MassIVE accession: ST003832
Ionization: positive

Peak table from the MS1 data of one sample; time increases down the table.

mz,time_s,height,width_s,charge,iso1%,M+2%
283.132,431,2.3e5,23,-,-,-
555.194,431,2.0e5,10,-,-,-
495.055,431,1.8e5,16,-,-,-
593.147,431,1.3e5,13,-,-,-
692.242,431,1.2e5,6,-,-,-
495.115,431,9.3e4,15,-,-,-
509.150,431,8.8e4,17,-,-,-
514.159,431,8.7e4,26,-,-,-
610.117,431,8.0e4,12,-,-,-
494.058,431,7.3e4,12,-,-,-
333.172,431,6.8e4,21,-,-,-
310.112,431,5.7e4,16,-,-,-
163.111,431,5.5e4,15,-,-,-
160.133,431,5.4e4,63,-,-,-
309.040,431,5.1e4,66,-,-,-
580.192,431,4.8e4,18,-,-,-
481.114,431,4.8e4,18,-,-,-
242.113,431,4.8e4,7,-,-,-
553.154,433,4.6e5,9,-,-,-
560.165,433,3.7e5,9,1,13,-
271.092,433,3.7e5,12,-,-,-
693.238,433,3.7e5,9,1,24,-
190.107,433,3.2e5,16,-,-,-
536.142,433,3.1e5,10,-,-,-
686.227,433,3.0e5,9,-,-,-
168.069,433,2.8e5,114,-,-,-
578.176,433,2.6e5,9,-,-,-
515.152,433,2.4e5,9,-,-,-
437.108,433,2.3e5,12,-,-,-
157.097,433,2.0e5,23,-,-,-
497.142,433,1.9e5,10,-,-,-
465.152,433,1.9e5,9,-,-,-
304.150,433,1.9e5,10,-,-,-
571.164,433,1.8e5,12,-,-,-
426.104,433,1.6e5,13,-,-,-
669.215,433,1.5e5,10,1,27,-
373.171,433,1.3e5,7,-,-,-
376.134,433,1.2e5,21,-,-,-
370.114,433,1.2e5,15,-,-,-
532.171,433,1.2e5,18,-,-,-
258.108,433,1.2e5,9,-,-,-
350.088,433,1.2e5,12,-,-,-
576.157,433,1.1e5,16,-,-,-
691.219,433,1.0e5,12,-,-,-
491.152,433,1.0e5,13,1,48,-
524.141,433,1.0e5,9,-,-,-
400.125,433,9.8e4,9,-,-,-
630.215,433,9.4e4,6,-,-,-
500.144,433,8.9e4,12,-,-,-
675.227,433,8.8e4,7,-,-,-
559.167,433,8.3e4,7,-,-,-
617.219,433,7.5e4,6,-,-,-
172.060,433,7.4e4,12,-,-,-
493.133,433,7.3e4,15,-,-,-
233.046,433,7.0e4,12,-,-,-
238.128,433,6.9e4,9,-,-,-
477.103,433,6.8e4,28,-,-,-
420.094,433,6.6e4,13,-,-,-
498.162,433,6.2e4,7,-,-,-
588.193,433,5.9e4,13,-,-,-
589.189,433,5.9e4,9,-,-,-
421.145,433,5.8e4,12,-,-,-
437.121,433,5.6e4,10,-,-,-
289.145,433,5.5e4,15,-,-,-
124.089,433,5.0e4,10,-,-,-
699.252,433,4.5e4,6,-,-,-
382.148,433,4.3e4,9,-,-,-
233.113,433,4.0e4,18,-,-,-
139.050,434,4.1e5,10,-,-,-
511.158,434,3.9e5,10,1,24,-
395.097,434,3.7e5,68,-,-,-
261.144,434,2.5e5,13,-,-,-
187.108,434,2.0e5,12,-,-,-
440.139,434,1.5e5,10,-,-,-
189.039,434,1.5e5,15,-,-,-
460.073,434,1.3e5,18,-,-,-
205.082,434,1.3e5,15,-,-,-
558.146,434,1.2e5,13,-,-,-
510.162,434,1.2e5,9,-,-,-
477.044,434,1.1e5,13,-,-,-
422.109,434,1.1e5,12,-,-,-
484.147,434,1.1e5,9,-,-,-
570.183,434,1.0e5,12,-,-,-
332.078,434,1.0e5,12,-,-,-
360.072,434,1.0e5,16,-,-,-
542.154,434,1.0e5,9,-,-,-
122.089,434,9.4e4,21,-,-,-
342.103,434,8.6e4,9,-,-,-
502.158,434,7.8e4,13,-,-,-
354.202,434,6.4e4,25,-,-,-
610.177,434,6.1e4,16,-,-,-
541.179,434,5.2e4,12,-,-,-
307.077,434,4.5e4,7,-,-,-
352.104,434,4.4e4,10,-,-,-
112.087,434,4.3e4,39,-,-,-
282.083,435,2.2e5,12,-,-,-
369.042,435,2.2e5,15,-,-,-
290.110,435,1.9e5,13,-,-,-
540.137,435,1.9e5,12,1,28,-
493.148,435,1.3e5,10,1,37,-
127.050,435,1.0e5,13,-,-,-
517.171,435,8.0e4,7,-,-,-
158.027,435,7.3e4,10,-,-,-
310.176,435,7.3e4,12,-,-,-
562.118,435,7.1e4,9,-,-,-
368.098,435,7.0e4,10,-,-,-
319.095,435,6.0e4,12,-,-,-
301.102,435,6.0e4,10,-,-,-
122.079,435,4.7e4,21,-,-,-
245.076,435,4.6e4,12,-,-,-
378.083,437,3.0e5,16,-,-,-
315.034,437,2.3e5,10,-,-,-
414.104,437,2.1e5,25,-,-,-
176.038,437,1.1e5,10,-,-,-
522.126,437,1.1e5,9,-,-,-
171.029,437,9.1e4,15,-,-,-
470.153,437,9.0e4,13,-,-,-
478.155,437,7.6e4,12,-,-,-
294.081,437,6.4e4,6,-,-,-
207.062,437,5.4e4,12,-,-,-
231.124,437,4.5e4,61,-,-,-
412.088,437,4.2e4,9,-,-,-
158.068,437,4.0e4,16,-,-,-
392.118,438,2.9e5,13,-,-,-
418.075,438,2.8e5,24,-,-,-
413.120,438,2.3e5,16,-,-,-
270.073,438,2.0e5,9,-,-,-
165.087,438,1.9e5,9,-,-,-
466.119,438,1.6e5,12,-,-,-
217.118,438,1.5e5,22,-,-,-
293.097,438,1.5e5,5,-,-,-
306.081,438,1.2e5,12,-,-,-
231.097,438,1.2e5,23,-,-,-
146.027,438,7.8e4,10,-,-,-
218.047,438,7.7e4,22,-,-,-
187.071,438,6.5e4,39,-,-,-
333.043,438,4.9e4,32,-,-,-
155.010,440,2.0e5,10,-,-,-
189.123,440,1.4e5,15,-,-,-
544.132,440,8.0e4,26,-,-,-
450.124,440,7.1e4,10,-,-,-
440.058,440,6.9e4,15,-,-,-
462.160,440,6.9e4,21,-,-,-
236.057,440,5.4e4,44,-,-,-
385.016,440,5.1e4,10,-,-,-
538.162,441,3.3e5,13,1,14,-
528.135,441,2.8e5,10,1,24,-
176.092,441,2.1e5,18,-,-,-
469.036,441,1.4e5,51,-,-,-
176.055,441,9.9e4,16,-,-,-
417.080,441,7.6e4,30,-,-,-
395.110,441,7.1e4,18,-,-,-
231.143,441,4.4e4,7,-,-,-
275.087,443,3.2e5,23,-,-,-
577.168,443,1.1e5,12,-,-,-
182.088,443,5.5e4,9,-,-,-
174.076,443,5.3e4,53,-,-,-
229.082,443,4.3e4,29,-,-,-
648.200,444,2.3e5,13,-,-,-
630.189,444,2.0e5,13,1,27,-
620.162,444,1.5e5,13,1,34,-
638.174,444,1.5e5,13,-,-,-
587.195,444,1.4e5,12,-,-,-
366.148,444,1.4e5,9,-,-,-
463.028,444,1.1e5,20,-,-,-
356.121,444,1.1e5,11,-,-,-
588.136,444,7.7e4,9,-,-,-
150.076,444,7.6e4,29,-,-,-
184.060,444,6.9e4,15,-,-,-
216.134,444,4.5e4,11,-,-,-
123.044,446,4.1e5,14,1,12,-
156.075,446,3.7e5,12,-,-,-
147.044,446,3.6e5,14,-,-,-
616.173,446,3.3e5,14,1,16,-
173.081,446,3.0e5,14,-,-,-
423.092,446,2.6e5,45,-,-,-
229.154,446,2.1e5,18,1,17,-
606.147,446,2.0e5,15,1,28,-
142.096,446,1.3e5,12,-,-,-
233.135,446,1.3e5,14,-,-,-
347.097,446,1.1e5,18,-,-,-
273.038,446,8.3e4,33,-,-,-
223.108,446,7.4e4,10,-,-,-
129.092,446,7.3e4,12,-,-,-
647.201,446,6.9e4,9,-,-,-
118.065,446,6.5e4,14,-,-,-
183.078,446,6.0e4,10,-,-,-
629.191,446,5.5e4,11,-,-,-
91.054,446,5.4e4,10,-,-,-
99.055,446,5.3e4,185,-,-,-
190.102,446,5.2e4,11,-,-,-
114.072,446,5.0e4,9,-,-,-
526.121,446,4.4e4,18,-,-,-
500.067,446,4.2e4,9,-,-,-
119.049,447,2.9e5,14,-,-,-
144.096,447,2.2e5,15,-,-,-
122.081,447,2.0e5,14,-,-,-
446.058,447,1.7e5,41,-,-,-
453.173,447,1.4e5,12,-,-,-
429.044,447,9.3e4,48,-,-,-
598.163,447,8.8e4,15,-,-,-
230.066,447,7.3e4,24,-,-,-
633.200,447,6.9e4,14,-,-,-
418.140,447,5.4e4,7,-,-,-
98.078,447,5.1e4,9,-,-,-
170.118,447,4.7e4,59,-,-,-
228.232,447,4.6e4,57,-,-,-
192.099,449,1.1e5,15,-,-,-
380.144,449,9.5e4,21,-,-,-
192.116,449,8.4e4,12,-,-,-
615.174,449,7.2e4,12,-,-,-
450.169,449,6.3e4,14,-,-,-
485.069,449,5.2e4,39,-,-,-
89.034,450,3.9e5,5,-,-,-
786.162,450,2.1e5,14,1,36,-
451.136,450,1.8e5,15,-,-,-
153.066,450,5.2e4,21,-,-,-
413.108,450,4.8e4,18,-,-,-
326.084,450,4.7e4,24,-,-,-
115.039,452,3.5e5,20,-,-,-
289.072,452,9.6e4,26,-,-,-
389.031,452,5.1e4,21,-,-,-
147.055,452,4.9e4,61,-,-,-
399.145,453,3.4e5,24,-,-,-
382.134,453,3.2e5,26,-,-,-
389.118,453,2.4e5,23,1,29,-
265.103,453,1.6e5,17,-,-,-
171.076,453,1.6e5,31,-,-,-
197.045,453,1.3e5,21,-,-,-
250.988,453,6.6e4,60,-,-,-
394.170,453,6.0e4,20,-,-,-
383.150,453,5.2e4,15,-,-,-
731.105,453,5.1e4,18,-,-,-
119.081,453,5.1e4,32,-,-,-
555.112,453,4.6e4,9,-,-,-
176.139,455,3.1e5,6,-,-,-
165.087,455,2.8e5,6,-,-,-
148.097,455,1.9e5,14,-,-,-
463.086,455,1.2e5,51,-,-,-
322.076,455,9.3e4,24,-,-,-
160.097,455,8.4e4,23,-,-,-
517.097,455,8.2e4,18,-,-,-
152.047,455,6.2e4,54,-,-,-
488.141,455,5.8e4,17,-,-,-
465.084,455,5.5e4,36,-,-,-
304.150,455,5.5e4,14,-,-,-
499.067,455,4.8e4,23,-,-,-
95.060,455,4.2e4,41,-,-,-
265.080,457,1.9e5,23,-,-,-
227.055,457,1.3e5,21,-,-,-
301.031,457,9.5e4,23,-,-,-
263.090,457,7.4e4,17,-,-,-
263.088,457,7.3e4,21,-,-,-
159.076,457,7.0e4,36,-,-,-
141.018,457,4.2e4,18,-,-,-
183.029,457,4.1e4,20,-,-,-
308.133,458,4.2e5,26,1,12,-
366.139,458,1.9e5,23,-,-,-
380.154,458,1.5e5,20,-,-,-
367.049,458,1.5e5,24,-,-,-
377.087,458,1.1e5,33,-,-,-
279.071,458,9.6e4,18,-,-,-
261.060,458,9.2e4,29,-,-,-
138.076,458,9.0e4,42,-,-,-
280.135,458,8.8e4,21,-,-,-
150.128,458,8.4e4,67,-,-,-
162.105,458,6.2e4,11,-,-,-
275.073,458,6.2e4,47,-,-,-
207.124,458,5.9e4,61,-,-,-
142.086,458,5.2e4,41,-,-,-
130.086,458,4.9e4,30,-,-,-
162.120,458,4.8e4,9,-,-,-
235.100,458,4.7e4,27,-,-,-
123.100,458,4.7e4,41,-,-,-
125.090,458,4.4e4,18,-,-,-
492.096,458,4.4e4,17,-,-,-
217.082,460,3.3e5,20,-,-,-
351.103,460,2.6e5,14,1,19,-
386.168,460,1.7e5,20,-,-,-
204.098,460,1.6e5,18,-,-,-
170.081,460,1.0e5,17,-,-,-
286.061,460,8.3e4,27,-,-,-
458.130,460,6.3e4,35,-,-,-
147.088,460,5.6e4,18,-,-,-
424.138,460,5.3e4,6,-,-,-
119.034,460,4.4e4,18,-,-,-
333.092,460,4.3e4,11,-,-,-
177.062,461,2.2e5,11,-,-,-
202.071,461,1.1e5,20,-,-,-
188.092,461,1.0e5,15,-,-,-
328.123,461,4.5e4,15,-,-,-
210.112,461,4.5e4,15,-,-,-
327.103,463,2.2e5,23,1,17,-
331.137,463,2.0e5,20,-,-,-
90.038,463,9.1e4,12,-,-,-
486.063,463,8.4e4,38,-,-,-
388.067,463,6.8e4,32,-,-,-
383.137,463,5.2e4,23,-,-,-
246.001,464,3.2e5,23,-,-,-
459.126,464,2.2e5,54,1,18,-
325.123,464,1.8e5,18,-,-,-
235.128,464,1.0e5,15,-,-,-
319.063,464,9.7e4,44,-,-,-
252.009,464,7.3e4,21,-,-,-
302.136,464,6.6e4,15,-,-,-
440.119,464,6.4e4,58,-,-,-
385.016,464,5.1e4,14,-,-,-
147.092,464,4.8e4,67,-,-,-
364.116,466,4.1e5,12,1,17,-
406.078,466,1.0e5,39,-,-,-
136.112,466,9.3e4,98,-,-,-
311.108,466,8.8e4,32,-,-,-
423.105,466,6.1e4,32,-,-,-
480.056,466,5.0e4,21,-,-,-
75.055,466,4.9e4,61,-,-,-
253.103,467,2.5e5,26,-,-,-
323.108,467,2.0e5,23,-,-,-
224.059,467,7.9e4,43,-,-,-
277.089,469,2.7e5,15,-,-,-
195.038,469,8.2e4,17,-,-,-
205.191,470,1.8e5,90,-,-,-
164.067,470,9.1e4,42,-,-,-
164.143,470,5.6e4,60,-,-,-
247.057,470,5.3e4,14,-,-,-
392.059,470,4.7e4,38,-,-,-
155.045,472,2.0e5,18,-,-,-
74.096,472,1.9e5,35,-,-,-
178.123,472,1.7e5,55,-,-,-
288.118,472,1.7e5,12,-,-,-
123.040,472,9.1e4,46,-,-,-
322.124,472,8.2e4,14,-,-,-
230.113,472,8.0e4,23,-,-,-
354.202,472,4.5e4,11,-,-,-
231.108,472,4.0e4,9,-,-,-
274.103,473,4.5e5,17,1,13,-
464.081,473,3.0e5,42,-,-,-
385.128,473,2.8e5,14,1,16,-
146.165,473,1.4e5,33,-,-,-
201.087,473,1.2e5,14,-,-,-
257.026,473,1.1e5,20,-,-,-
226.050,473,9.4e4,20,-,-,-
117.068,473,8.7e4,30,-,-,-
116.039,473,5.6e4,8,-,-,-
189.123,473,4.5e4,21,-,-,-
488.141,475,7.1e4,20,-,-,-
236.014,475,6.8e4,18,-,-,-
255.008,476,6.7e4,33,-,-,-
175.035,476,5.6e4,12,-,-,-
332.060,476,5.3e4,17,-,-,-
378.113,476,4.2e4,12,-,-,-
265.114,478,1.8e5,15,-,-,-
224.128,478,1.4e5,137,-,-,-
106.086,478,1.3e5,17,-,-,-
218.987,478,9.0e4,16,-,-,-
230.186,478,6.4e4,27,-,-,-
177.160,478,6.0e4,49,-,-,-
193.083,478,5.8e4,9,-,-,-
368.098,479,7.3e4,42,-,-,-
163.108,481,2.7e5,15,-,-,-
166.045,481,7.5e4,13,-,-,-
167.052,481,6.2e4,6,-,-,-
362.085,481,5.7e4,9,-,-,-
174.998,481,5.4e4,32,-,-,-
77.027,482,1.9e5,7,-,-,-
172.060,482,1.3e5,15,-,-,-
156.039,482,9.1e4,13,-,-,-
188.035,482,7.9e4,12,-,-,-
433.094,482,6.5e4,12,-,-,-
146.081,482,5.9e4,18,-,-,-
383.153,482,5.4e4,12,-,-,-
301.053,482,5.3e4,38,-,-,-
320.072,482,4.8e4,13,-,-,-
297.191,482,4.1e4,12,-,-,-
244.129,484,1.8e5,18,-,-,-
171.070,484,1.4e5,13,-,-,-
74.023,484,1.4e5,16,-,-,-
231.145,484,1.2e5,15,-,-,-
229.043,484,1.1e5,19,-,-,-
247.079,484,9.6e4,13,-,-,-
178.159,484,6.5e4,75,-,-,-
75.026,484,5.4e4,10,-,-,-
377.141,484,4.4e4,9,-,-,-
451.136,484,4.1e4,18,-,-,-
810.132,485,3.2e5,16,1,40,14
173.066,485,1.6e5,13,-,-,-
279.046,485,1.6e5,16,-,-,-
592.994,485,1.3e5,10,-,-,-
78.036,485,9.5e4,12,-,-,-
107.065,485,8.5e4,13,-,-,-
575.967,485,7.0e4,10,-,-,-
173.074,485,6.8e4,15,-,-,-
261.108,485,5.9e4,24,-,-,-
255.107,485,4.3e4,13,-,-,-
442.978,487,3.0e5,16,1,20,-
153.040,487,7.8e4,15,-,-,-
312.996,487,5.9e4,13,-,-,-
166.110,487,4.5e4,10,-,-,-
470.040,487,4.4e4,12,-,-,-
474.165,487,4.3e4,9,-,-,-
537.166,487,4.1e4,36,-,-,-
